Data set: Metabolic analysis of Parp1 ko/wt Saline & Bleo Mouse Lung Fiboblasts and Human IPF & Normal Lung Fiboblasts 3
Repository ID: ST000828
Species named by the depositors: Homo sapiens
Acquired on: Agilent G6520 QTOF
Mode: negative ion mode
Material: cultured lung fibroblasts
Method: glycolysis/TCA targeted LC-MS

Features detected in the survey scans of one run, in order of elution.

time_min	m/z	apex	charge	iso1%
14.26	641.049	1.9e3	-	-
14.26	241.216	1.5e3	-	-
14.26	322.039	1.2e3	-	-
14.28	346.996	2.9e3	-	-
14.28	502.003	1.3e3	-	-
14.28	305.022	9.0e2	-	-
14.28	271.979	8.3e2	-	-
14.28	458.039	7.6e2	-	-
14.30	642.107	1.0e3	-	-
14.30	176.036	8.3e2	-	-
14.31	620.138	1.0e3	-	-
14.33	190.045	1.6e3	-	-
14.33	171.135	1.2e3	-	-
14.33	121.030	9.4e2	-	-
14.35	800.466	8.1e2	-	-
14.36	500.047	1.8e3	-	-
14.36	402.987	1.1e3	-	-
14.36	523.073	8.8e2	-	-
14.36	487.094	7.6e2	-	-
14.36	778.482	7.5e2	1	60
14.38	456.082	1.6e3	-	-
14.38	478.063	1.2e3	-	-
14.38	522.028	8.4e2	-	-
14.41	514.064	2.0e3	-	-
14.41	492.080	1.4e3	-	-
14.41	339.026	1.2e3	-	-
14.43	227.986	2.2e3	-	-
14.43	361.006	1.3e3	-	-
14.43	536.045	1.1e3	-	-
14.43	193.054	7.3e2	-	-
14.45	250.030	2.5e3	-	-
14.45	514.061	2.1e3	-	-
14.46	544.052	1.0e3	-	-
14.48	672.466	1.5e3	-	-
14.48	656.127	8.0e2	-	-
14.50	353.035	2.4e3	-	-
14.50	1062.017	2.1e3	-	-
14.50	959.990	1.9e3	-	-
14.50	908.046	1.5e3	-	-
14.50	984.015	1.2e3	-	-
14.50	1176.233	8.2e2	1	45
14.50	701.501	7.0e2	-	-
14.51	566.032	7.7e2	-	-
14.53	643.432	1.4e3	-	-
14.53	506.096	1.1e3	-	-
14.55	375.017	2.3e3	-	-
14.55	550.059	1.9e3	1	29
14.55	360.047	1.7e3	-	-
14.55	183.999	1.1e3	-	-
14.55	719.092	1.1e3	-	-
14.55	419.001	8.8e2	-	-
14.56	619.431	2.0e3	1	41
14.56	814.485	1.0e3	-	-
14.56	1007.988	7.6e2	-	-
14.58	608.016	7.1e2	-	-
14.60	417.002	1.9e3	-	-
14.61	151.025	1.0e3	-	-
14.65	208.019	1.3e3	-	-
14.65	1010.020	7.0e2	-	-
14.66	958.511	1.2e3	-	-
14.66	617.417	1.1e3	-	-
14.66	241.960	9.4e2	-	-
14.66	559.472	7.5e2	-	-
14.66	211.973	7.0e2	-	-
14.68	968.001	1.3e3	-	-
14.68	283.944	1.1e3	-	-
14.68	116.069	7.3e2	-	-
14.70	142.047	7.7e2	-	-
14.70	285.942	7.5e2	-	-
14.70	474.958	7.3e2	-	-
14.70	329.094	7.1e2	-	-
14.71	419.058	1.7e3	-	-
14.73	249.032	1.7e3	-	-
14.75	959.516	1.0e3	-	-
14.75	210.932	8.3e2	-	-
14.76	286.915	7.4e2	-	-
14.78	112.987	1.4e3	-	-
14.78	116.071	9.6e2	-	-
14.78	957.496	7.1e2	-	-
14.80	99.008	2.2e3	-	-
14.80	151.028	1.0e3	-	-
14.80	780.028	9.5e2	-	-
14.85	225.990	1.7e3	-	-
14.85	135.032	9.0e2	-	-
14.86	984.002	1.2e3	-	-
14.86	904.968	7.5e2	-	-
14.88	1005.970	9.7e2	-	-
14.88	896.012	9.4e2	-	-
14.90	903.461	1.9e3	1	68
14.90	228.052	7.1e2	-	-
14.91	152.938	1.4e3	-	-
14.91	180.942	9.2e2	-	-
14.91	329.105	8.8e2	-	-
14.91	94.981	7.3e2	-	-
14.91	242.219	7.0e2	-	-
14.93	124.003	9.5e2	-	-
14.93	193.053	9.5e2	-	-
14.95	182.057	2.7e3	-	-
14.95	78.959	2.2e3	-	-
14.95	122.984	2.1e3	-	-
14.95	903.961	1.9e3	-	-
14.95	244.060	1.4e3	-	-
14.95	278.045	1.2e3	-	-
14.96	96.969	2.2e3	-	-
14.96	459.059	8.4e2	-	-
14.98	136.892	2.3e3	-	-
15.00	92.927	1.7e3	-	-
15.03	191.019	9.5e2	-	-
15.05	261.056	1.1e3	-	-
15.05	780.029	1.1e3	-	-
15.05	968.002	1.1e3	-	-
15.05	1042.030	7.9e2	-	-
15.06	706.993	1.5e3	-	-
15.06	912.462	1.4e3	-	-
15.06	278.044	9.5e2	-	-
15.06	121.029	9.2e2	-	-
15.06	274.050	7.5e2	-	-
15.06	130.088	7.3e2	-	-
15.10	94.924	1.1e3	-	-
15.11	135.029	1.2e3	-	-
15.11	151.027	1.1e3	-	-
15.11	174.949	8.0e2	-	-
15.13	154.943	2.5e3	-	-
15.13	911.457	1.3e3	-	-
15.13	171.136	1.0e3	-	-
15.13	912.969	7.8e2	-	-
15.13	253.217	7.8e2	-	-
15.15	142.020	9.1e2	-	-
15.15	156.987	8.7e2	-	-
15.18	911.960	1.2e3	1	40
15.21	605.996	1.6e3	-	-
15.21	129.020	1.1e3	-	-
15.21	227.202	8.0e2	-	-
15.21	195.809	7.7e2	-	-
15.23	208.983	1.0e3	-	-
15.23	143.109	8.6e2	-	-
15.23	197.806	7.7e2	-	-
15.25	176.044	1.1e3	-	-
15.25	130.086	7.3e2	-	-
15.26	288.907	8.2e2	-	-
15.30	286.910	1.4e3	-	-
15.33	232.923	2.3e3	-	-
15.33	286.912	1.5e3	-	-
15.38	145.014	2.5e3	-	-
15.40	249.035	2.1e3	-	-
15.40	176.044	9.3e2	-	-
15.40	487.285	7.9e2	-	-
15.46	323.078	1.6e3	-	-
15.48	215.941	1.8e3	-	-
15.50	222.014	2.7e3	1	25
15.50	360.970	1.3e3	-	-
15.50	608.052	1.3e3	-	-
15.50	959.982	1.3e3	1	30
15.50	255.072	1.2e3	-	-
15.50	984.004	1.2e3	-	-
15.50	755.983	1.1e3	-	-
15.50	624.029	1.1e3	-	-
15.50	241.959	8.3e2	-	-
15.50	310.101	7.7e2	-	-
15.51	199.967	3.2e3	-	-
15.51	481.984	2.3e3	-	-
15.51	466.012	1.5e3	-	-
15.51	623.004	9.6e2	-	-
15.51	388.121	8.8e2	-	-
15.51	257.930	8.6e2	-	-
15.51	483.005	7.7e2	-	-
15.53	376.943	2.1e3	-	-
15.53	807.989	1.5e3	1	31
15.53	161.995	1.5e3	-	-
15.53	624.020	1.1e3	-	-
15.53	539.948	9.8e2	-	-
15.53	218.989	8.2e2	-	-
15.53	334.072	7.1e2	-	-
15.53	129.089	7.1e2	-	-
15.55	203.066	3.0e3	-	-
15.55	460.003	2.4e3	1	15
15.55	185.056	1.7e3	-	-
15.55	142.018	1.5e3	-	-
15.55	323.075	1.2e3	-	-
15.55	237.988	1.2e3	-	-
15.55	241.962	8.9e2	-	-
15.55	378.942	7.6e2	-	-
15.55	235.923	7.3e2	-	-
15.56	387.116	3.0e3	-	-
15.56	281.247	1.3e3	-	-
15.56	295.962	9.4e2	-	-
15.56	325.020	7.7e2	-	-
15.56	342.070	7.0e2	-	-
15.58	161.991	1.7e3	-	-
15.58	177.968	9.6e2	-	-
15.58	392.917	8.1e2	-	-
15.58	497.960	8.0e2	-	-
15.58	285.096	7.9e2	-	-
15.58	434.903	7.3e2	-	-
15.60	257.977	1.1e3	-	-
15.60	253.048	8.9e2	-	-
15.60	225.047	7.8e2	-	-
15.61	241.059	2.1e3	-	-
15.61	304.115	2.0e3	-	-
15.65	304.113	1.9e3	-	-
